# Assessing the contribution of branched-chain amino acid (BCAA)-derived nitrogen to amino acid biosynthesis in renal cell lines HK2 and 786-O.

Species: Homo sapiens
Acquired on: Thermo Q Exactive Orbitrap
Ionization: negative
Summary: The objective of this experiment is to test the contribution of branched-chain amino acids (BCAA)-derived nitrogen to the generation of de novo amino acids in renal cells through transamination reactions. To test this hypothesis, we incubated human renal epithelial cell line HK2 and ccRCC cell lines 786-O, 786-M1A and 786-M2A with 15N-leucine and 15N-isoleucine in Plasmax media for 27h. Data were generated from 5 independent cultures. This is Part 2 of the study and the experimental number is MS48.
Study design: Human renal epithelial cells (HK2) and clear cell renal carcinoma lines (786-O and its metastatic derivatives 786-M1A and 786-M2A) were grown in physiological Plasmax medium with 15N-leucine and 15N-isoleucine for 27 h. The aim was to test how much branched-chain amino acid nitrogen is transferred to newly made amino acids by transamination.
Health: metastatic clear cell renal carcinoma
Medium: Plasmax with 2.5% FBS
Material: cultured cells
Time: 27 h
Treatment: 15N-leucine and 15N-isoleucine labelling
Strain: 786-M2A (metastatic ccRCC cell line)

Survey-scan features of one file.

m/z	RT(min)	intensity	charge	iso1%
176.817	10.31	1.5e5	-	-
188.939	10.31	1.2e5	-	-
294.903	10.31	1.1e5	-	-
334.896	10.31	1.1e5	-	-
273.883	10.31	1.1e5	-	-
332.859	10.31	9.2e4	-	-
222.914	10.31	8.2e4	-	-
206.949	10.31	7.0e4	-	-
222.764	10.31	6.7e4	-	-
140.978	10.31	6.6e4	-	-
400.867	10.31	6.0e4	-	-
272.883	10.33	4.7e5	-	-
76.970	10.33	3.2e5	-	-
228.931	10.33	2.7e5	-	-
203.834	10.33	2.3e5	-	-
156.943	10.33	1.9e5	-	-
184.967	10.33	1.6e5	-	-
94.993	10.33	1.2e5	-	-
117.928	10.33	1.0e5	-	-
207.829	10.33	9.6e4	-	-
173.957	10.36	8.0e5	1	16
174.954	10.36	5.5e5	-	-
195.905	10.36	3.0e5	1	11
233.924	10.36	2.5e5	-	-
234.921	10.36	1.9e5	-	-
252.884	10.36	1.6e5	-	-
292.891	10.36	1.4e5	-	-
350.860	10.36	7.3e4	-	-
313.930	10.38	3.7e5	-	-
144.975	10.38	3.2e5	-	-
310.902	10.38	2.8e5	1	21
194.868	10.38	2.8e5	-	-
196.866	10.38	2.5e5	-	-
167.851	10.38	2.4e5	-	-
664.117	10.38	2.1e5	1	34
254.882	10.38	1.9e5	-	-
166.957	10.38	1.2e5	-	-
286.911	10.38	1.0e5	-	-
456.004	10.38	9.5e4	-	-
330.861	10.38	8.3e4	-	-
370.868	10.38	6.6e4	-	-
236.952	10.38	6.4e4	-	-
391.908	10.38	6.1e4	-	-
258.920	10.38	6.0e4	-	-
314.930	10.38	5.8e4	-	-
276.931	10.38	5.8e4	-	-
105.936	10.40	7.0e5	-	-
99.045	10.40	5.2e5	-	-
235.953	10.40	4.2e5	-	-
278.000	10.40	4.2e5	-	-
114.936	10.40	2.4e5	-	-
411.089	10.40	2.0e5	-	-
372.022	10.40	1.7e5	-	-
335.010	10.40	1.4e5	-	-
151.040	10.40	1.3e5	-	-
265.019	10.40	1.1e5	-	-
192.911	10.40	1.1e5	-	-
157.050	10.40	9.5e4	-	-
412.987	10.40	8.1e4	-	-
161.040	10.40	6.3e4	-	-
161.052	10.40	5.5e4	-	-
350.040	10.42	3.3e5	-	-
251.165	10.42	1.9e5	-	-
242.103	10.42	1.3e5	-	-
117.055	10.42	1.1e5	-	-
351.036	10.42	9.1e4	-	-
175.061	10.42	8.6e4	-	-
134.961	10.42	7.8e4	-	-
366.005	10.42	6.1e4	-	-
336.898	10.42	5.4e4	-	-
76.521	10.44	3.0e5	-	-
116.934	10.44	1.3e5	-	-
244.118	10.44	8.4e4	-	-
143.045	10.44	6.9e4	-	-
368.988	10.44	6.3e4	-	-
215.056	10.44	5.8e4	-	-
103.053	10.46	8.1e5	-	-
406.001	10.46	3.8e5	-	-
171.066	10.46	3.7e5	-	-
346.055	10.46	2.9e5	-	-
680.104	10.46	1.2e5	-	-
184.061	10.46	1.1e5	-	-
519.075	10.46	1.0e5	-	-
175.024	10.46	9.2e4	-	-
173.045	10.46	9.0e4	-	-
185.056	10.46	8.4e4	-	-
87.055	10.46	7.5e4	-	-
277.049	10.46	6.2e4	-	-
635.142	10.48	8.8e5	-	-
288.066	10.48	4.1e5	-	-
657.124	10.48	2.9e5	-	-
145.123	10.48	2.5e5	-	-
388.000	10.48	2.5e5	-	-
140.071	10.48	1.8e5	-	-
306.141	10.48	1.7e5	-	-
366.989	10.48	1.4e5	-	-
289.062	10.48	1.4e5	-	-
160.007	10.48	1.1e5	-	-
153.066	10.48	5.6e4	-	-
304.060	10.50	3.4e5	-	-
85.029	10.50	3.1e5	-	-
254.078	10.50	2.2e5	-	-
344.023	10.50	1.8e5	-	-
386.002	10.50	1.7e5	-	-
76.770	10.50	1.5e5	-	-
129.540	10.50	1.5e5	-	-
177.033	10.50	1.4e5	-	-
679.105	10.50	1.4e5	-	-
144.066	10.50	1.1e5	-	-
153.033	10.52	6.9e5	2	21
76.521	10.52	5.4e5	-	-
273.085	10.52	4.9e5	-	-
305.044	10.52	4.4e5	-	-
321.087	10.52	2.9e5	-	-
498.090	10.52	2.2e5	-	-
228.098	10.52	1.9e5	-	-
260.088	10.52	1.8e5	-	-
135.540	10.52	1.6e5	-	-
146.026	10.54	7.8e5	-	-
636.140	10.54	6.1e5	1	39
476.108	10.54	3.5e5	-	-
96.009	10.54	2.6e5	-	-
262.086	10.54	2.1e5	-	-
93.019	10.54	1.9e5	-	-
143.045	10.54	1.7e5	-	-
170.028	10.54	1.5e5	-	-
101.059	10.54	6.8e4	-	-
475.111	10.56	7.7e5	-	-
329.054	10.56	6.9e5	1	22
658.122	10.56	2.8e5	-	-
128.029	10.56	2.2e5	-	-
306.110	10.56	2.0e5	-	-
146.061	10.58	6.9e5	-	-
146.036	10.58	6.3e5	-	-
146.093	10.58	4.4e5	-	-
146.032	10.58	4.0e5	-	-
146.057	10.58	3.9e5	-	-
249.149	10.58	1.9e5	-	-
366.043	10.58	1.4e5	-	-
186.025	10.58	8.1e4	-	-
128.020	10.58	8.0e4	-	-
89.024	10.60	3.1e5	-	-
306.041	10.60	2.7e5	-	-
497.093	10.63	4.5e5	-	-
331.045	10.63	3.3e5	-	-
234.978	10.63	3.2e5	-	-
357.133	10.63	1.2e5	-	-
183.970	10.65	3.1e5	-	-
294.096	10.65	2.8e5	-	-
201.981	10.65	2.1e5	-	-
332.042	10.65	1.9e5	-	-
184.001	10.65	1.9e5	-	-
261.028	10.65	1.6e5	-	-
141.092	10.65	1.5e5	-	-
488.161	10.65	9.5e4	-	-
491.075	10.65	9.1e4	-	-
202.003	10.67	7.0e5	-	-
129.019	10.67	6.1e5	-	-
231.062	10.67	5.9e5	-	-
337.062	10.67	5.8e5	-	-
146.034	10.67	5.5e5	-	-
293.099	10.67	5.2e5	-	-
338.059	10.67	3.0e5	-	-
80.965	10.67	2.8e5	-	-
208.020	10.67	2.4e5	-	-
236.976	10.67	1.8e5	-	-
102.052	10.67	1.7e5	-	-
317.074	10.67	1.7e5	-	-
506.097	10.67	5.8e4	-	-
98.025	10.69	3.5e5	-	-
543.113	10.69	1.8e5	-	-
100.040	10.69	1.6e5	-	-
379.977	10.69	1.3e5	-	-
245.971	10.71	6.3e5	-	-
521.131	10.71	5.7e5	1	31
204.051	10.71	4.0e5	-	-
145.995	10.71	2.4e5	-	-
112.051	10.71	2.3e5	-	-
265.082	10.71	1.7e5	-	-
267.072	10.73	4.8e5	1	10
361.101	10.73	3.9e5	-	-
203.000	10.73	2.1e5	-	-
684.083	10.73	2.1e5	-	-
246.967	10.73	1.5e5	-	-
384.080	10.73	1.4e5	-	-
147.033	10.73	1.3e5	-	-
360.041	10.73	1.1e5	-	-
362.098	10.73	1.0e5	-	-
565.095	10.73	9.5e4	-	-
102.045	10.73	9.3e4	-	-
313.973	10.73	6.9e4	-	-
125.900	10.75	5.6e5	-	-
383.083	10.75	5.4e5	-	-
261.072	10.75	4.6e5	-	-
243.062	10.75	2.1e5	-	-
451.085	10.75	1.6e5	-	-
429.104	10.75	1.6e5	-	-
405.065	10.75	1.4e5	-	-
140.011	10.75	1.1e5	-	-
142.051	10.75	9.6e4	-	-
